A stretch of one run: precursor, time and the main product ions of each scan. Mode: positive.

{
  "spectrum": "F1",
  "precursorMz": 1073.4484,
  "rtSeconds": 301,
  "peakList": [[177.1048,5],[367.1275,4],[475.2556,4],[539.1981,4],[625.2491,7],[643.2562,4],[711.3057,5],[729.2986,9],[797.3308,8],[883.3706,4],[1070.5682,4],[1073.4531,100]]
}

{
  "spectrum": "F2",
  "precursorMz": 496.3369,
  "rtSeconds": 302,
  "peakList": [[86.0658,5],[104.0792,24],[124.9751,5],[184.0544,100],[185.0574,9],[313.2625,4],[478.3214,4],[496.3387,14]]
}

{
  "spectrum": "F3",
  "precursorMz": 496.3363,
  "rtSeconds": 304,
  "peakList": [[86.0659,8],[104.0794,24],[124.9747,13],[184.0542,100],[185.0565,5],[313.2599,3],[478.3231,3],[496.3347,11]]
}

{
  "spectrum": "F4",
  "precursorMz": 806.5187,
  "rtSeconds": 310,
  "peakList": [[184.0549,11],[279.1767,5],[339.1776,5],[345.1904,4],[349.2226,5],[511.3056,4],[803.4487,5],[804.3845,4],[804.4779,3],[806.5191,100]]
}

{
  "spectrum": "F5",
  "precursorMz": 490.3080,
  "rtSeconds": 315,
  "peakList": [[85.0698,1],[89.0289,3],[102.0398,1],[133.0607,5],[144.0532,2],[177.0938,4],[229.1186,1],[403.2002,1],[472.3863,1],[487.3046,2],[487.7991,2],[488.2996,1],[488.3688,6],[490.3079,100]]
}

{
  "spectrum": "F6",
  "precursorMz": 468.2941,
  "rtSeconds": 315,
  "peakList": [[89.0295,4],[102.0413,2],[109.0750,1],[133.0609,4],[144.0551,1],[166.0680,2],[177.0936,2],[203.1223,1],[211.0729,1],[257.1767,1],[259.1136,1],[465.2899,4],[465.7829,1],[468.2934,100]]
}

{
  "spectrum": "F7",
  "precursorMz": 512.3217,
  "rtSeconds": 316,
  "peakList": [[89.0294,3],[95.0558,1],[104.0800,5],[133.0642,2],[144.0512,2],[177.0945,4],[184.0545,16],[312.2791,1],[492.3445,3],[509.2709,1],[509.3170,2],[509.8141,2],[510.3538,8],[512.3215,100]]
}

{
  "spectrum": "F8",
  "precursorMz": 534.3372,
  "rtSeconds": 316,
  "peakList": [[133.0606,3],[144.0548,3],[184.0544,19],[188.0850,3],[219.0849,2],[221.1172,3],[343.2142,2],[372.3007,4],[473.2661,3],[491.3104,2],[531.3123,3],[532.2999,3],[534.3356,100]]
}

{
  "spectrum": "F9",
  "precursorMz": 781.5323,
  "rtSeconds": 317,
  "peakList": [[133.0614,1],[481.2844,1],[483.3087,1],[779.4229,1],[781.5311,100]]
}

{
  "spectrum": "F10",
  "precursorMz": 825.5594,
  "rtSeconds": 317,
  "peakList": [[133.0628,1],[184.0577,1],[349.2278,1],[497.2889,1],[822.5001,1],[822.5914,1],[823.5004,1],[825.5588,100]]
}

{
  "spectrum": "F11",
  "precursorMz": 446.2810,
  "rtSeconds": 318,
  "peakList": [[89.0290,3],[133.0593,3],[135.0923,3],[161.1088,3],[177.0915,3],[179.0871,2],[359.1743,2],[425.2938,2],[426.3085,2],[437.2307,3],[443.2970,3],[443.7720,3],[444.3223,3],[446.2796,100]]
}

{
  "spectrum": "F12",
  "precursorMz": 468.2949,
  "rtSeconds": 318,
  "peakList": [[89.0304,4],[133.0640,8],[177.0943,4],[188.0848,2],[215.1653,2],[283.1614,2],[287.1352,2],[343.2151,2],[353.1470,2],[381.1815,2],[465.2915,11],[465.7903,2],[466.2995,5],[468.2938,100]]
}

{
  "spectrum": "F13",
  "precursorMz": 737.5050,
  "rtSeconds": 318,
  "peakList": [[184.0553,1],[737.5045,100]]
}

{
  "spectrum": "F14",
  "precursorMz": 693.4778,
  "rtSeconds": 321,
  "peakList": [[181.0599,1],[184.0542,2],[281.1243,1],[341.2036,1],[691.3651,1],[691.4134,1],[691.4570,1],[693.4777,100]]
}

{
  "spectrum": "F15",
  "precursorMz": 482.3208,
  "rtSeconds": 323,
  "peakList": [[95.0544,4],[109.0735,6],[135.0920,6],[154.9865,6],[310.2989,22],[311.3050,6],[341.1692,4],[341.2965,100],[342.3009,37],[451.2758,10],[479.2220,5],[480.2270,5],[482.3157,6]]
}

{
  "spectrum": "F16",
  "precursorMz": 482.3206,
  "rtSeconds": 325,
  "peakList": [[81.0377,5],[95.0558,8],[97.0740,5],[154.9891,9],[163.0503,7],[310.2998,8],[311.3032,8],[341.2956,100],[342.3002,24],[343.3046,6],[439.3217,6],[451.2715,6],[480.2232,6]]
}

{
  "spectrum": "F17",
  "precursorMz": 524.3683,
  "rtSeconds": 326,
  "peakList": [[86.0659,3],[104.0790,22],[124.9731,5],[184.0538,100],[185.0562,11],[341.2950,4],[506.3590,5],[524.3698,19]]
}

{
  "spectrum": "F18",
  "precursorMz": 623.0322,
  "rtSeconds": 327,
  "peakList": [[289.9318,7],[331.9453,11],[351.9514,8],[393.9645,24],[413.9702,14],[415.9660,12],[455.9843,21],[457.9770,7],[475.9893,21],[477.9855,37],[540.0044,98],[541.0070,10],[558.0149,29],[623.0310,100]]
}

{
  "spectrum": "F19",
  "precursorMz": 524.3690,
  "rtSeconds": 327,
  "peakList": [[86.0659,5],[104.0793,21],[124.9740,4],[184.0540,100],[185.0589,9],[258.0974,3],[341.2988,4],[506.3578,3],[524.3682,14]]
}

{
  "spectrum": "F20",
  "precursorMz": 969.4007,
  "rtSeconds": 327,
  "peakList": [[165.0715,1],[281.0868,1],[293.1961,1],[367.1281,2],[453.1671,3],[539.2112,7],[540.2064,2],[625.2455,4],[711.2896,3],[712.2861,1],[797.3198,2],[883.3712,3],[967.6110,1],[969.3997,100]]
}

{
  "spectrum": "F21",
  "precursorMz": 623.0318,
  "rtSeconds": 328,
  "peakList": [[289.9300,7],[331.9443,11],[351.9517,8],[393.9635,22],[413.9714,14],[415.9643,12],[455.9827,19],[457.9800,6],[475.9882,22],[477.9843,41],[540.0035,98],[541.0052,10],[558.0137,28],[623.0311,100]]
}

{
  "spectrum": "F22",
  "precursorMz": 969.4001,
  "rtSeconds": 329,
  "peakList": [[155.0495,2],[184.0501,2],[367.1288,6],[453.1762,4],[539.2149,5],[540.2145,2],[625.2504,6],[626.2522,2],[711.2836,3],[712.3013,1],[797.3265,2],[798.3225,2],[883.3522,2],[969.3996,100]]
}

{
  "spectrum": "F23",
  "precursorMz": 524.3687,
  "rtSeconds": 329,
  "peakList": [[86.0653,4],[104.0785,24],[124.9736,3],[184.0537,100],[185.0585,8],[341.2939,4],[506.3600,3],[524.3672,18]]
}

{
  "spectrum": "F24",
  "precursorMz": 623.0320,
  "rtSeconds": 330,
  "peakList": [[289.9326,8],[331.9444,13],[351.9524,11],[393.9635,27],[413.9709,17],[415.9667,14],[455.9833,20],[457.9789,7],[475.9911,24],[477.9862,40],[540.0035,100],[541.0070,11],[558.0157,35],[623.0309,99]]
}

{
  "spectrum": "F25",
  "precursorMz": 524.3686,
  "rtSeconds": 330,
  "peakList": [[86.0663,6],[104.0785,23],[124.9739,5],[184.0542,100],[185.0556,4],[258.0938,5],[341.2976,5],[506.3581,7],[524.3721,18]]
}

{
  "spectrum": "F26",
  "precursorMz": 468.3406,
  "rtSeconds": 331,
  "peakList": [[95.0579,45],[98.9563,45],[161.0742,36],[205.1772,42],[211.0750,38],[465.2950,100],[466.3026,57]]
}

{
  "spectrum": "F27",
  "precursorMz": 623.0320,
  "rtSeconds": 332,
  "peakList": [[289.9315,8],[331.9459,12],[351.9522,8],[393.9637,22],[413.9714,16],[415.9657,12],[455.9836,20],[457.9780,6],[475.9897,23],[477.9865,38],[540.0045,97],[541.0071,11],[558.0157,31],[623.0316,100]]
}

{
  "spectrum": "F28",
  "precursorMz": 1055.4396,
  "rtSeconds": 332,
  "peakList": [[367.1273,1],[453.1701,3],[539.2070,4],[625.2515,3],[626.2448,1],[711.2877,3],[712.2897,1],[797.3323,2],[798.3370,1],[883.3500,1],[884.3496,1],[969.4093,1],[970.4196,1],[1055.4351,100]]
}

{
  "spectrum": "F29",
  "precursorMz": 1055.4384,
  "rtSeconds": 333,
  "peakList": [[155.0488,1],[281.0877,2],[367.1295,3],[453.1716,3],[539.2094,3],[540.2078,1],[625.2461,5],[626.2515,1],[711.2861,3],[797.3268,2],[883.3530,2],[884.3564,1],[969.3992,2],[1055.4370,100]]
}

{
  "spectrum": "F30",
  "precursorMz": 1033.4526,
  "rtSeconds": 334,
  "peakList": [[69.0003,8],[155.0483,100],[156.0491,4],[173.0602,3],[184.0526,6],[241.0922,27],[259.1077,8],[327.1355,22],[328.1382,3],[345.1434,9],[413.1738,6],[431.1877,5],[499.2122,5],[1031.5901,3]]
}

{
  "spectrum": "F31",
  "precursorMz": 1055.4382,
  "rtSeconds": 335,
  "peakList": [[281.0872,1],[367.1278,3],[453.1691,2],[539.2064,4],[625.2465,4],[626.2409,1],[711.2858,3],[712.2902,1],[797.3224,3],[798.3295,1],[883.3549,2],[884.3644,1],[969.3979,2],[1055.4382,100]]
}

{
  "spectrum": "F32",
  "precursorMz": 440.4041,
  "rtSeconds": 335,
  "peakList": [[81.0387,6],[102.0614,15],[123.0896,8],[133.0798,8],[135.0885,7],[147.0932,10],[175.1294,6],[189.0712,7],[283.2509,66],[284.2529,20],[300.2795,8],[340.3124,100],[341.3120,25],[438.1959,7]]
}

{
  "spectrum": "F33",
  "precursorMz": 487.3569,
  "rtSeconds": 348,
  "peakList": [[83.0551,5],[107.0599,5],[147.0937,3],[179.0879,4],[184.0549,4],[187.1324,4],[231.1291,3],[423.3151,5],[438.2979,4],[469.3275,11],[471.3065,3],[485.1100,26],[485.3412,6],[487.3573,100]]
}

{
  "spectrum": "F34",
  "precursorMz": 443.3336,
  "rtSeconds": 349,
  "peakList": [[95.0563,4],[109.0740,7],[121.0751,6],[133.0757,6],[145.0765,4],[147.0933,5],[161.0749,6],[197.1123,4],[213.1437,3],[261.1139,5],[281.2194,3],[440.3842,11],[441.3862,10],[443.3291,100]]
}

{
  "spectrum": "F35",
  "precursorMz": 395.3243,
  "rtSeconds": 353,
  "peakList": [[69.0362,66],[157.0787,78],[159.0961,62],[171.0957,52],[183.0988,53],[185.1116,51],[197.1146,55],[199.1301,54],[211.1310,100],[213.1462,50],[223.1322,53],[225.1466,54],[251.1647,73],[253.1807,55]]
}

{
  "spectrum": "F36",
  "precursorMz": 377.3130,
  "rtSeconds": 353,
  "peakList": [[107.0571,12],[142.0545,7],[149.1107,9],[157.0793,100],[158.0832,18],[159.0952,60],[160.1007,7],[163.1252,5],[171.0957,9],[183.0975,7],[225.1484,5],[252.1747,6],[253.1811,8],[377.3125,62]]
}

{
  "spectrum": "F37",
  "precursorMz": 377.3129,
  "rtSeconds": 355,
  "peakList": [[135.0941,11],[149.1100,17],[157.0790,100],[158.0827,14],[159.0952,43],[160.0997,7],[171.0959,17],[183.0959,15],[197.1128,9],[199.1296,9],[251.1665,10],[252.1752,8],[253.1820,7],[377.3123,59]]
}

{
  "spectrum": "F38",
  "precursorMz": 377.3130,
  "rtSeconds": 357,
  "peakList": [[95.0550,7],[97.0704,7],[121.0747,7],[135.0938,7],[142.0532,11],[149.1102,9],[157.0798,100],[158.0829,10],[159.0944,75],[160.0977,7],[171.0958,15],[183.0961,6],[252.1706,7],[377.3125,62]]
}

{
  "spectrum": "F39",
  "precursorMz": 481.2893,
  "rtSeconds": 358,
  "peakList": [[355.2157,44],[356.2195,11],[357.2191,1],[373.2253,2],[383.3225,4],[384.3275,1],[479.3246,1],[481.2885,100]]
}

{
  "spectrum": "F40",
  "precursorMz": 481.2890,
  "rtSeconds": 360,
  "peakList": [[168.0471,4],[355.2160,63],[356.2207,10],[357.2299,4],[373.2249,4],[383.3304,3],[479.2193,4],[479.3008,2],[479.3424,3],[481.2882,100]]
}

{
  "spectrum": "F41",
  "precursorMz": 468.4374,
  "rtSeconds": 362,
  "peakList": [[85.0342,6],[102.0637,12],[123.0904,5],[311.2858,48],[312.2869,14],[328.3090,27],[329.3177,8],[368.3434,100],[369.3469,25],[370.3547,5],[465.2832,4],[465.3312,8],[466.3196,4],[468.4383,57]]
}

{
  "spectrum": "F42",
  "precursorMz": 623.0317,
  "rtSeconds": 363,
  "peakList": [[289.9318,7],[331.9443,12],[351.9516,12],[393.9634,19],[413.9701,13],[415.9666,11],[455.9826,16],[457.9795,5],[475.9894,21],[477.9845,33],[540.0039,95],[541.0059,10],[558.0152,28],[623.0327,100]]
}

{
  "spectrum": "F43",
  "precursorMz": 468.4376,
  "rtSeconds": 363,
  "peakList": [[102.0632,18],[123.0896,10],[311.2837,95],[312.2891,16],[328.3100,16],[368.3446,100],[369.3477,37],[370.3527,8],[412.3730,5],[468.4370,76]]
}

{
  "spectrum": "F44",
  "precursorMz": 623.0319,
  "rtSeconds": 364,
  "peakList": [[289.9303,7],[331.9445,12],[351.9518,7],[393.9641,19],[413.9699,11],[415.9687,13],[455.9830,18],[457.9801,6],[475.9892,19],[477.9854,34],[540.0036,86],[541.0052,9],[558.0154,25],[623.0314,100]]
}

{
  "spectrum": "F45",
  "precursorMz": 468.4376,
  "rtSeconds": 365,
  "peakList": [[102.0636,9],[103.0680,5],[123.0915,4],[311.2827,54],[312.2874,15],[328.3124,12],[368.3429,100],[369.3485,33],[466.3357,3],[468.4363,50]]
}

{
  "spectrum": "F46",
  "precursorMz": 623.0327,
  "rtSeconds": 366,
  "peakList": [[289.9325,6],[331.9450,12],[351.9521,9],[393.9631,25],[413.9703,14],[415.9664,15],[455.9832,20],[457.9798,7],[475.9906,23],[477.9862,37],[540.0043,100],[541.0063,12],[558.0146,31],[623.0314,99]]
}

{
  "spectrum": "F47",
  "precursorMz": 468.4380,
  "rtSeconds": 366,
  "peakList": [[102.0629,7],[156.0867,4],[283.2501,4],[311.2839,56],[312.2891,14],[328.3127,15],[329.3120,4],[354.3239,4],[368.3438,100],[369.3466,20],[468.4380,41]]
}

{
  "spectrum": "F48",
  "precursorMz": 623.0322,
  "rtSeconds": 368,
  "peakList": [[289.9315,7],[331.9427,10],[351.9526,8],[393.9648,22],[413.9701,13],[415.9669,14],[455.9837,18],[457.9751,6],[475.9896,22],[477.9848,38],[540.0040,100],[541.0086,12],[558.0151,33],[623.0319,100]]
}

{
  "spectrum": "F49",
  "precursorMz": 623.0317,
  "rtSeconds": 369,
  "peakList": [[289.9318,10],[331.9447,14],[351.9523,10],[393.9640,25],[413.9716,16],[415.9663,12],[455.9836,19],[457.9789,9],[475.9897,21],[477.9848,38],[540.0038,100],[541.0069,8],[558.0159,34],[623.0317,93]]
}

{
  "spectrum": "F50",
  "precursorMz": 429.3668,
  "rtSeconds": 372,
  "peakList": [[95.0560,83],[107.0586,65],[119.0591,93],[133.0778,61],[135.0926,61],[145.0784,69],[147.0568,64],[157.0802,100],[159.0963,78],[171.0954,71],[173.1134,62],[175.0933,89],[393.3457,81],[427.3020,95]]
}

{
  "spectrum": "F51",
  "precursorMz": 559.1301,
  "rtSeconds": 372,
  "peakList": [[223.0486,6],[225.0454,6],[283.0376,4],[283.2506,5],[287.9936,3],[299.0490,3],[300.0498,5],[301.0545,5],[355.0635,6],[357.0554,12],[520.2971,3],[556.3593,4],[557.4278,4],[559.1285,100]]
}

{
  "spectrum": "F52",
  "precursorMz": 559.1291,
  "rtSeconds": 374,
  "peakList": [[223.0490,11],[225.0255,7],[225.0486,7],[268.9823,5],[283.1052,5],[284.9933,5],[286.9931,5],[300.0543,7],[301.0461,11],[357.0634,6],[519.3010,7],[520.3079,6],[557.3957,6],[559.1288,100]]
}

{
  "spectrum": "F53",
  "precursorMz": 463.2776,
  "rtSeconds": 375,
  "peakList": [[239.1679,2],[295.1392,2],[355.2150,29],[356.2234,11],[461.3224,3],[463.2772,100]]
}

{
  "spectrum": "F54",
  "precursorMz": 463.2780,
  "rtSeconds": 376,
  "peakList": [[165.0744,1],[225.0276,2],[355.2167,30],[356.2187,10],[357.2154,2],[373.2288,2],[461.3422,2],[463.2777,100]]
}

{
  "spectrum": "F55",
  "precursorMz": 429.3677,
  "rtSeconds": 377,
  "peakList": [[107.0588,39],[119.0609,35],[121.0770,34],[123.0917,31],[145.0790,78],[149.1081,31],[161.1135,56],[177.1447,30],[187.1292,31],[191.0874,37],[199.1298,48],[393.3444,62],[411.3585,100],[427.3293,49]]
}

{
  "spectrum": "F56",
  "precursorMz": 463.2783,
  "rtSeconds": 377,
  "peakList": [[133.0746,3],[185.1125,2],[299.0471,2],[355.2170,45],[356.2184,12],[373.2264,3],[463.2769,100]]
}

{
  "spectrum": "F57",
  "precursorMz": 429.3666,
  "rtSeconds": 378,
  "peakList": [[95.0552,57],[107.0576,64],[109.0736,48],[119.0585,84],[121.0757,56],[133.0746,78],[145.0790,51],[147.0963,72],[185.1141,47],[203.1232,49],[411.3578,100],[427.2254,60],[427.3463,73],[429.3628,50]]
}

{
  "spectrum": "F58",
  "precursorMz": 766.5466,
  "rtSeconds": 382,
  "peakList": [[123.0918,1],[177.1428,1],[184.0536,5],[194.9816,1],[265.0917,1],[406.3372,1],[586.4691,1],[624.3679,4],[625.3794,3],[626.3845,2],[627.3862,1],[763.5611,1],[764.5349,2],[766.5455,100]]
}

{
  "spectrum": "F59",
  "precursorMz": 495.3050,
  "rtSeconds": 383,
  "peakList": [[355.2169,26],[356.2211,7],[357.2265,2],[381.2910,2],[451.3200,4],[452.3239,3],[453.3286,2],[492.4437,2],[493.3193,3],[493.3858,4],[495.3047,100]]
}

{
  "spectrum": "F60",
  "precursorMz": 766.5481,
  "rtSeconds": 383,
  "peakList": [[121.0745,2],[147.0960,1],[155.0858,2],[184.0523,4],[290.2361,2],[291.2498,2],[437.1882,2],[591.5511,1],[624.3715,8],[626.4147,2],[707.6442,2],[764.4253,2],[764.5301,2],[766.5464,100]]
}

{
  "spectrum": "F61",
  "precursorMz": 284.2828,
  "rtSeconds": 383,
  "peakList": [[88.0455,6],[102.0616,10],[116.0830,4],[282.2129,4],[282.2667,3],[284.2837,100]]
}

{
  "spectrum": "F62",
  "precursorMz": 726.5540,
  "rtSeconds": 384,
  "peakList": [[131.0604,16],[145.0786,17],[245.2102,37],[257.2133,44],[272.2452,35],[274.2406,100],[275.2248,98],[276.2259,29],[292.2530,44],[293.2526,15],[528.4760,34],[530.4796,16],[546.4863,40],[547.4896,17]]
}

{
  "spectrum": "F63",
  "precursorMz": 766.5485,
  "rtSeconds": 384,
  "peakList": [[184.0535,5],[290.2370,1],[293.1318,1],[624.3639,2],[625.3783,1],[626.3687,1],[705.4930,1],[763.4396,1],[763.4966,2],[763.6258,1],[764.6456,1],[766.5460,100]]
}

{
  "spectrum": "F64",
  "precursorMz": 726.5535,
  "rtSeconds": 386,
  "peakList": [[145.0784,29],[159.0959,20],[184.0547,25],[245.2112,34],[257.2124,61],[258.2140,15],[272.2447,21],[274.2407,100],[275.2239,66],[276.2259,22],[292.2540,39],[528.4751,45],[546.4832,44],[547.4876,19]]
}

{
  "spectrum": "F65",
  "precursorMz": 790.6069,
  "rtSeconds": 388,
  "peakList": [[85.0708,11],[138.0686,11],[184.0543,100],[280.2528,28],[292.2519,47],[293.2379,10],[300.2759,24],[310.2633,29],[392.3427,18],[562.5085,13],[574.5150,36],[590.5070,18],[592.5276,39],[593.5270,14]]
}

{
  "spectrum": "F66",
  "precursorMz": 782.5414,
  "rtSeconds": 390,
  "peakList": [[184.0551,12],[384.1501,7],[428.3308,8],[582.4509,5],[638.3868,100],[639.3942,33],[640.3926,5],[750.5356,4],[764.5216,14],[765.5505,6],[779.5020,5],[780.5562,14],[780.6561,5],[782.5408,36]]
}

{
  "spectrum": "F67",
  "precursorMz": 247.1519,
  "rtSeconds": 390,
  "peakList": [[83.0292,6],[107.0332,8],[124.0616,100],[148.0639,49],[165.0902,11],[206.1252,4]]
}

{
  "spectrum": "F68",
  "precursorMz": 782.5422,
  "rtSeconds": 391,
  "peakList": [[184.0532,19],[292.2575,4],[594.3708,6],[598.3538,4],[612.3784,4],[638.3876,100],[639.3942,26],[640.4076,6],[764.5421,7],[765.5232,4],[765.5946,4],[779.4983,6],[780.5606,80],[782.5539,31]]
}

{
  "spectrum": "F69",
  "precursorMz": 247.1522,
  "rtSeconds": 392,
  "peakList": [[83.0288,10],[107.0333,13],[124.0611,100],[125.0668,9],[148.0643,32],[165.0918,4]]
}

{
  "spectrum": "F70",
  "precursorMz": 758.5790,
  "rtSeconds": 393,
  "peakList": [[184.0540,43],[245.2119,24],[257.2136,32],[274.2412,55],[275.2252,76],[276.2261,19],[280.2531,29],[286.2618,100],[287.2680,22],[292.2508,88],[560.5025,67],[561.5050,26],[578.5117,39],[579.5098,27]]
}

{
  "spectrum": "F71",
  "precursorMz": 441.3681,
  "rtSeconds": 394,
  "peakList": [[95.0562,7],[109.0740,6],[123.0906,3],[135.0908,4],[137.1080,4],[149.0742,7],[175.1293,3],[189.1474,6],[191.1604,4],[233.1750,4],[235.1543,3],[287.2263,14],[423.3566,5],[441.3669,100]]
}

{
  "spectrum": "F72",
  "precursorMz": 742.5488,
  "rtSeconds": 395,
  "peakList": [[181.1376,21],[275.2253,20],[278.2355,36],[290.2373,100],[291.2271,19],[292.2521,29],[308.2458,42],[348.2777,19],[364.3128,18],[544.4714,23],[546.4840,18],[562.4810,58],[563.4854,24],[564.4976,20]]
}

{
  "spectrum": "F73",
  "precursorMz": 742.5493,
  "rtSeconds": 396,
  "peakList": [[181.1376,21],[272.2448,25],[273.2090,21],[274.2415,23],[275.2267,20],[278.2371,43],[290.2364,100],[291.2395,26],[292.2512,37],[308.2474,38],[348.2829,22],[364.3141,20],[562.4816,59],[563.4846,22]]
}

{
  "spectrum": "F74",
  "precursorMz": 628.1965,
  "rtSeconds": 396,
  "peakList": [[223.0482,52],[224.0480,9],[225.0286,23],[266.9862,9],[281.0381,17],[284.9969,41],[285.9991,10],[299.0509,56],[300.0513,9],[355.0625,100],[356.0627,35],[357.0573,15],[359.0203,25],[371.0950,16]]
}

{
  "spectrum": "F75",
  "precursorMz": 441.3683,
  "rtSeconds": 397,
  "peakList": [[95.0562,6],[121.0745,4],[123.0902,5],[135.0923,7],[149.0734,6],[149.1092,4],[177.1444,4],[189.1455,6],[191.1609,6],[233.1739,6],[235.1557,5],[287.2253,12],[423.3585,4],[441.3680,100]]
}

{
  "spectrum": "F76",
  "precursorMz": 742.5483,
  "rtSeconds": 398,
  "peakList": [[93.0405,23],[194.9854,23],[272.2461,21],[274.2403,29],[275.2248,34],[278.2361,45],[290.2360,100],[291.2373,31],[292.2507,39],[308.2499,42],[544.4717,34],[562.4808,68],[563.4818,25],[564.4962,21]]
}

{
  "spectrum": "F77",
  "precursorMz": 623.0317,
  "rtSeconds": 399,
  "peakList": [[289.9307,8],[331.9438,15],[351.9517,8],[393.9651,22],[413.9714,14],[415.9670,15],[455.9833,20],[457.9791,7],[475.9900,20],[477.9862,39],[540.0044,99],[541.0061,10],[558.0160,34],[623.0320,100]]
}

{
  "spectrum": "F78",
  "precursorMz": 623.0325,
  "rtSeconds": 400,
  "peakList": [[289.9313,8],[331.9445,13],[351.9536,7],[393.9648,24],[413.9707,13],[415.9668,13],[455.9837,19],[457.9784,6],[475.9900,20],[477.9854,38],[540.0045,96],[541.0060,12],[558.0156,36],[623.0314,100]]
}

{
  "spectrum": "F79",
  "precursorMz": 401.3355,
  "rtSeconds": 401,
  "peakList": [[95.0564,20],[105.0415,10],[109.0752,12],[131.0603,13],[147.0944,13],[149.1083,10],[157.0799,11],[159.0939,15],[161.1107,11],[175.0897,20],[247.2282,10],[365.3164,17],[383.3268,36],[401.3350,100]]
}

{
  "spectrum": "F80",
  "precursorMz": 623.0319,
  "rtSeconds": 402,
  "peakList": [[269.9249,6],[289.9336,7],[331.9446,15],[351.9511,9],[393.9636,24],[413.9707,15],[415.9655,11],[455.9824,20],[475.9897,23],[477.9844,39],[540.0046,97],[541.0068,10],[558.0154,33],[623.0320,100]]
}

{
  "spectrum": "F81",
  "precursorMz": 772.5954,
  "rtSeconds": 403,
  "peakList": [[257.2131,23],[274.2400,36],[275.2247,64],[276.2276,16],[282.2678,13],[292.2519,56],[293.2501,13],[300.2789,100],[301.2819,19],[556.5089,14],[574.5178,58],[575.5201,21],[592.5284,40],[593.5308,14]]
}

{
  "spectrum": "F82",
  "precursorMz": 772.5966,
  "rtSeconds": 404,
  "peakList": [[257.2130,30],[274.2407,38],[275.2245,65],[280.2516,19],[292.2518,61],[293.2523,16],[300.2787,100],[301.2823,20],[310.2636,17],[556.5059,15],[574.5192,51],[575.5214,22],[592.5299,40],[593.5330,20]]
}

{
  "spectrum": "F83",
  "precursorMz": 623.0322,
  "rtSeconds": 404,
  "peakList": [[289.9305,5],[331.9442,9],[351.9502,7],[393.9637,20],[413.9709,11],[415.9670,12],[455.9815,15],[457.9789,5],[475.9890,17],[477.9863,32],[540.0039,89],[541.0079,8],[558.0138,27],[623.0321,100]]
}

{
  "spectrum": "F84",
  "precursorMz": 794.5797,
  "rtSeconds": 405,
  "peakList": [[184.0549,2],[313.2579,1],[512.3098,1],[791.5141,1],[791.6514,1],[792.4886,1],[792.5724,2],[794.5793,100]]
}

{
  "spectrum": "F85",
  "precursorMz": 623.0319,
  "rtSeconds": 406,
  "peakList": [[289.9311,6],[331.9447,9],[351.9522,8],[393.9632,18],[413.9706,13],[415.9655,15],[455.9841,17],[457.9801,5],[475.9906,19],[477.9854,34],[540.0048,93],[541.0080,9],[558.0162,28],[623.0317,100]]
}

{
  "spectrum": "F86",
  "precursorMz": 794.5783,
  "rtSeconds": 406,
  "peakList": [[184.0536,4],[313.2617,1],[437.1897,1],[614.4819,1],[792.5641,1],[794.5785,100]]
}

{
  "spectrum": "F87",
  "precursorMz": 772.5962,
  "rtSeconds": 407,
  "peakList": [[257.2128,30],[274.2400,42],[275.2252,65],[280.2517,15],[292.2525,64],[293.2542,13],[300.2785,100],[301.2802,24],[310.2654,13],[556.5074,14],[574.5179,51],[575.5217,23],[592.5292,46],[593.5330,17]]
}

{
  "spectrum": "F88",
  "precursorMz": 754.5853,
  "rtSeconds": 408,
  "peakList": [[131.0615,15],[145.0788,23],[245.2121,41],[257.2124,58],[274.2397,100],[275.2260,87],[290.2368,24],[292.2531,46],[300.2784,29],[556.5081,46],[557.5106,21],[574.5187,53],[575.5229,24],[736.5704,14]]
}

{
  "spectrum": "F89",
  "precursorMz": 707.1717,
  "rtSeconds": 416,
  "peakList": [[184.0552,13],[223.0478,10],[224.0462,4],[286.9942,6],[299.0505,6],[301.0500,5],[355.0625,15],[356.0622,13],[357.0611,11],[358.0605,5],[359.0212,8],[360.0213,7],[361.0190,6],[707.1704,100]]
}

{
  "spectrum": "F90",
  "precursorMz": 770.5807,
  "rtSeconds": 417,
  "peakList": [[181.1397,18],[278.2353,36],[290.2357,100],[291.2339,20],[292.2505,33],[300.2789,30],[308.2477,31],[376.3140,18],[392.3452,18],[572.5001,36],[574.5168,20],[590.5127,64],[591.5175,27],[592.5291,22]]
}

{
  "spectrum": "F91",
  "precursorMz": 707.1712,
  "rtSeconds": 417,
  "peakList": [[184.0536,19],[223.0473,8],[225.0277,7],[284.9964,9],[299.0543,8],[301.0463,9],[355.0614,20],[356.0628,10],[357.0612,21],[361.0189,6],[431.0856,7],[563.5089,5],[704.4822,6],[707.1696,100]]
}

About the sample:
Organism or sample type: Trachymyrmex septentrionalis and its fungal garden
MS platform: impact HD
Study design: Extracts of Trachymyrmex septentrionalis fungus gardens were collected on sampling trips in New Jersey (2017) and North Carolina (2019) and profiled by LC-MS/MS. The design is observational, comparing sampling region and garden chamber, with blanks, QC and standards included.
Sample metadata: extract: dichloromethane:methanol 2:1; chamber: top; material: fungus garden; latitude and longitude as deposited: 34.70 N, 78.62 W
Data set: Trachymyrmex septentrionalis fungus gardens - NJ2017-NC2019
